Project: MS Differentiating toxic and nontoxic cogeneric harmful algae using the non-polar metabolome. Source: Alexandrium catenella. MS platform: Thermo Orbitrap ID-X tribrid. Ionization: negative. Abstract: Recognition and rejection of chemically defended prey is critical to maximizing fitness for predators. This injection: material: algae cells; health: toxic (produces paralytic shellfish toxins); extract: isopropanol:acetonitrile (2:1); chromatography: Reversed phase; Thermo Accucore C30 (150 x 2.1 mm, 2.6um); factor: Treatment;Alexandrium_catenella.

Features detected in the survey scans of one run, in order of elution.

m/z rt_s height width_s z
215.869 7 2.7e5 6 -
217.866 7 2.1e5 6 -
219.846 7 2.0e5 18 -
349.944 7 1.5e5 7 -
221.843 7 1.3e5 10 -
351.941 7 9.4e4 7 -
205.840 8 4.1e5 9 -
207.837 8 4.0e5 10 1
255.823 8 2.0e5 20 -
339.916 8 1.5e5 10 -
341.913 8 1.4e5 10 1
181.837 8 9.6e4 6 -
195.811 9 3.4e5 10 -
197.808 10 4.0e5 10 -
199.805 10 2.1e5 9 -
212.911 10 1.2e5 7 -
173.926 11 1.5e5 10 -
172.830 20 1.4e5 25 -
212.911 40 1.5e5 11 -
196.812 41 4.2e5 2 -
198.808 41 4.1e5 2 -
209.834 41 4.0e5 2 -
341.913 41 3.4e5 2 -
339.916 41 3.3e5 2 -
163.897 41 2.4e5 15 -
259.817 41 2.3e5 2 -
219.846 41 2.3e5 2 -
299.866 41 2.1e5 2 -
297.869 41 2.1e5 2 -
221.843 41 1.6e5 3 -
161.850 41 1.1e5 2 -
343.910 41 1.1e5 2 -
157.863 42 4.6e5 2 -
170.833 42 2.9e5 33 -
154.869 42 2.6e5 2 -
168.836 42 2.1e5 9 -
156.866 42 1.8e5 2 -
159.860 42 1.6e5 2 -
167.834 42 1.2e5 3 -
204.792 43 9.4e4 2 -
